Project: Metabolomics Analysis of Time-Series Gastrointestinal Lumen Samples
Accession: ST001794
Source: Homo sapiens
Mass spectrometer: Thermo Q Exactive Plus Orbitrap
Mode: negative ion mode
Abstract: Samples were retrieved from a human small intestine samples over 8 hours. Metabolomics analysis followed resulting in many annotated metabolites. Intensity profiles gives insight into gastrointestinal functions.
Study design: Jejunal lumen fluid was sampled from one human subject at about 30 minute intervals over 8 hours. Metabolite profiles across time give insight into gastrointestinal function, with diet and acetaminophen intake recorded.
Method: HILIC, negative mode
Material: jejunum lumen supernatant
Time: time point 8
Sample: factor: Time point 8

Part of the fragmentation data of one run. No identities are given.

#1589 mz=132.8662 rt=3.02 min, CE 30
Mass:
71.0123 115.0020 132.8661
rel_int:
2 6 100

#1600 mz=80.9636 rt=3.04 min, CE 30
Mass:
80.9152 80.9636
rel_int:
6 100

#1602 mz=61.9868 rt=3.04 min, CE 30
Mass:
61.9868
rel_int:
100

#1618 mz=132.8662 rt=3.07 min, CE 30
Mass:
58.0036 71.0120 115.0019 130.1562 132.8662
rel_int:
1 2 3 1 100

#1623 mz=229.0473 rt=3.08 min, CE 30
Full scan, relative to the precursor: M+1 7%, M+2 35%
Mass:
84.4260 187.1636 226.5139
rel_int:
74 91 100

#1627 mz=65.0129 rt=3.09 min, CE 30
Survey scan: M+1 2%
Mass:
64.0050 64.9440 65.0129
rel_int:
2 1 100

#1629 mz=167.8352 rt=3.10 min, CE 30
Mass:
72.9928 111.0833 132.8662 167.8352
rel_int:
1 1 100 25

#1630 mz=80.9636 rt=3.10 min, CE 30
Mass:
65.9248 66.8032 80.9635
rel_int:
4 4 100

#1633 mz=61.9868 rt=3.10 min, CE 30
Mass:
61.9868
rel_int:
100

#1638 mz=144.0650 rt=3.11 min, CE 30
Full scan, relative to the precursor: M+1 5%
Mass:
88.0387 115.9190 133.1398
rel_int:
100 63 16

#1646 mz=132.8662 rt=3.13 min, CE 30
Mass:
71.0119 74.9583 86.9962 115.0023 132.8662
rel_int:
2 1 1 2 100

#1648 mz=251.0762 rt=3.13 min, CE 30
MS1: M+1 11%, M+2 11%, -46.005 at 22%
Mass:
64.0497 71.9105 95.0877 217.2050
rel_int:
96 98 87 100

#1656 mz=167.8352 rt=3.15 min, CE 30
Mass:
68.4449 101.4188 104.4118 132.8662 149.4303 167.8351
rel_int:
1 1 1 100 1 21

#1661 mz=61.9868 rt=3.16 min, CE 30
Mass:
61.9868
rel_int:
100

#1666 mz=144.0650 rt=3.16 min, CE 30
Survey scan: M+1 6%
Mass:
84.3503 88.0389 109.9582 123.9445
rel_int:
18 100 18 22

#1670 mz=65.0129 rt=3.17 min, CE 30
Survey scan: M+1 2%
Mass:
64.0052 64.9443 65.0129
rel_int:
2 2 100

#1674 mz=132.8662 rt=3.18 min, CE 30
Mass:
66.0555 85.1008 115.0017 132.8662
rel_int:
2 1 2 100

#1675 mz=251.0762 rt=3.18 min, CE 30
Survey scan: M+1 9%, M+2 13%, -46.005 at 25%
Mass:
57.7993 67.1431 142.7287
rel_int:
98 100 99

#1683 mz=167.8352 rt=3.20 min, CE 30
Mass:
60.9712 96.0521 132.8662 167.8354
rel_int:
1 1 100 20

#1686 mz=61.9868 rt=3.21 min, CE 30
Mass:
61.9868
rel_int:
100

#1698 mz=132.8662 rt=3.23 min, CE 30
Mass:
54.0616 66.9582 95.0892 132.8661
rel_int:
1 2 2 100

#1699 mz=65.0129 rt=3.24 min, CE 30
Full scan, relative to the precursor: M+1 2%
Mass:
59.9953 62.3446 65.0129
rel_int:
1 1 100

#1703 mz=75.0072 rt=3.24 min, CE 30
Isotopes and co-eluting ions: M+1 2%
Mass:
75.0072
rel_int:
100

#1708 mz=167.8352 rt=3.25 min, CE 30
Mass:
132.8662 141.0191 167.8350
rel_int:
100 2 18

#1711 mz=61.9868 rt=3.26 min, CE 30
Mass:
61.9868
rel_int:
100

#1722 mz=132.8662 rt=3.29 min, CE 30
Mass:
72.9732 73.1119 115.0019 132.8662
rel_int:
1 2 3 100

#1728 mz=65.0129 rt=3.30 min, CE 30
Mass:
64.0051 64.9444 65.0129
rel_int:
2 1 100

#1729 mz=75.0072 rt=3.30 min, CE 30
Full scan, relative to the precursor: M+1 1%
Mass:
75.0072 75.3716
rel_int:
100 5

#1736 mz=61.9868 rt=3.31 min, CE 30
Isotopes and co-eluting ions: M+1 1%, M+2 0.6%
Mass:
61.9868
rel_int:
100

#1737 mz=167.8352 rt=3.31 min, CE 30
Mass:
132.8662 140.0930 141.0195 167.8351
rel_int:
100 2 2 22

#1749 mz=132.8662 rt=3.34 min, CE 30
Mass:
50.4184 127.4082 132.8661
rel_int:
2 2 100

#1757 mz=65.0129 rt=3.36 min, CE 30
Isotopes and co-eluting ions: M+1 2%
Mass:
56.1995 65.0129
rel_int:
1 100

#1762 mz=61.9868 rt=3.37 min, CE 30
Mass:
61.9868
rel_int:
100

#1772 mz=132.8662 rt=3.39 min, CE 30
Mass:
65.4237 68.4906 73.1755 82.8122 94.5262 111.9623 115.0014 132.8662
rel_int:
2 2 2 2 2 2 2 100

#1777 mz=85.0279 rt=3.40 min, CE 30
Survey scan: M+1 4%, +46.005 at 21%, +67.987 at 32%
Mass:
52.8419 63.6486 82.0852 85.0278
rel_int:
17 17 20 100

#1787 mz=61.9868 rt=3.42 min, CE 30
Mass:
61.9868
rel_int:
100

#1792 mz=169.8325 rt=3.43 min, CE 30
Mass:
84.0073 126.0545 132.8663 134.8638 169.8327
rel_int:
7 9 33 100 29

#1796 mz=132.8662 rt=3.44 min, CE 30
Mass:
57.9654 71.0123 96.0459 111.0309 115.0025 132.8662
rel_int:
2 2 2 2 3 100

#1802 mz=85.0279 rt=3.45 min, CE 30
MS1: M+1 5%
Mass:
54.9414 59.0006 59.9694 85.0279
rel_int:
3 2 2 100

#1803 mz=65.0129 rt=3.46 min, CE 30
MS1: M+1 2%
Mass:
64.0053 65.0129
rel_int:
2 100

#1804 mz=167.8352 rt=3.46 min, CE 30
Mass:
98.0695 132.8662 153.0060 167.8351
rel_int:
2 100 1 21

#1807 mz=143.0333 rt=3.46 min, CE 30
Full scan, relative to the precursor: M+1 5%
Mass:
99.0438 116.0243 143.0351
rel_int:
100 21 23

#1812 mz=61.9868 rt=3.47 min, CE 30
Mass:
61.9868
rel_int:
100

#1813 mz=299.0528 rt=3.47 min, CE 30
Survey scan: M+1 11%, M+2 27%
Mass:
104.7815 114.0544 246.4371
rel_int:
55 100 59

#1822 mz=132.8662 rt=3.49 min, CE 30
Mass:
51.8134 71.0120 132.8662
rel_int:
2 2 100

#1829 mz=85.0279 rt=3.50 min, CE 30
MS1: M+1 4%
Mass:
63.7715 67.9991 72.7434 81.2061 85.0279
rel_int:
4 5 4 4 100

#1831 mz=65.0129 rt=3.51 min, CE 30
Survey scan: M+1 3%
Mass:
62.0628 65.0129
rel_int:
1 100

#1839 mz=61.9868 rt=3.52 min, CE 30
Mass:
61.9868
rel_int:
100

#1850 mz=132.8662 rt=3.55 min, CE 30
Mass:
115.0022 132.8661
rel_int:
3 100

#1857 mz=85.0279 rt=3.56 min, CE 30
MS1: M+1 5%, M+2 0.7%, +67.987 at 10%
Mass:
63.4348 64.8475 68.6224 71.2204 85.0279
rel_int:
10 12 13 12 100

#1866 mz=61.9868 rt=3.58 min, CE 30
Mass:
61.9868
rel_int:
100

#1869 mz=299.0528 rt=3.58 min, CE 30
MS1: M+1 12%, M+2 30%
Mass:
103.0978 114.0543 136.1629 273.3022
rel_int:
63 100 67 82

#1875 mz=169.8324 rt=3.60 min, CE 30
Mass:
78.0543 132.8661 134.8637 169.8326
rel_int:
1 36 100 32

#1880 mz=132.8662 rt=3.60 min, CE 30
Mass:
108.8917 115.0021 132.8662
rel_int:
2 3 100

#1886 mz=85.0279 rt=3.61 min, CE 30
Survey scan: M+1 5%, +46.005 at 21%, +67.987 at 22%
Mass:
63.0373 66.2744 85.0279
rel_int:
25 24 100

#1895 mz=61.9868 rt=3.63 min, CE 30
Mass:
61.9868
rel_int:
100

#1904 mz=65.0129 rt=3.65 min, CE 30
Mass:
64.0052 65.0129
rel_int:
2 100

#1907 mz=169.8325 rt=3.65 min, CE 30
Mass:
50.8134 62.2586 80.2326 101.1510 109.6088 131.3312 132.8661 134.8637 169.8326
rel_int:
1 1 1 2 1 1 35 100 27

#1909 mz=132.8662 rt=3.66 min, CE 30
Mass:
59.9183 71.0125 121.8887 132.8662
rel_int:
2 2 2 100

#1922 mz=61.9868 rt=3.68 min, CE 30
Mass:
61.9868
rel_int:
100

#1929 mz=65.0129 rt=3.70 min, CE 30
Mass:
64.0051 65.0129
rel_int:
2 100

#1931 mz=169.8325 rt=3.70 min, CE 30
Mass:
114.1074 132.8661 134.8637 169.8325
rel_int:
1 30 100 26

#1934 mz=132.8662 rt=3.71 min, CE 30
Mass:
57.0332 87.0435 115.0018 132.8661
rel_int:
2 10 3 100

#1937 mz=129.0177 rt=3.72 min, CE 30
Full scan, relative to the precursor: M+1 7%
Mass:
64.7074 73.7462 74.7842 85.0279 105.2645
rel_int:
23 25 23 100 24

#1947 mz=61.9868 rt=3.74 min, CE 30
Mass:
61.9868
rel_int:
100

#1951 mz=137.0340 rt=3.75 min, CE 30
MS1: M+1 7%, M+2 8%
Mass:
93.0441 137.0341
rel_int:
100 19

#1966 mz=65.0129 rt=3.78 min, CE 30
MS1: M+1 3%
Mass:
51.6244 51.6983 60.4879 65.0129
rel_int:
1 1 1 100

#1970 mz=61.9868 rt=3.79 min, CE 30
Mass:
61.9868
rel_int:
100

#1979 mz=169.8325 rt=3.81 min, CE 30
Mass:
65.0375 120.0629 132.8663 134.8637 169.8324
rel_int:
2 2 28 100 29

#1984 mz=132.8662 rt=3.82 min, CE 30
Mass:
87.0434 115.0020 131.0964 132.8662
rel_int:
9 3 3 100

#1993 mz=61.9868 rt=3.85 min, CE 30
Mass:
61.9867
rel_int:
100

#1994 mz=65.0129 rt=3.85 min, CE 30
Mass:
64.0051 65.0129
rel_int:
2 100

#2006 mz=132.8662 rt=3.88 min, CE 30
Mass:
59.1890 121.2388 122.9323 132.8661
rel_int:
2 2 2 100

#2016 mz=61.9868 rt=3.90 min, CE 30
Mass:
61.9868
rel_int:
100
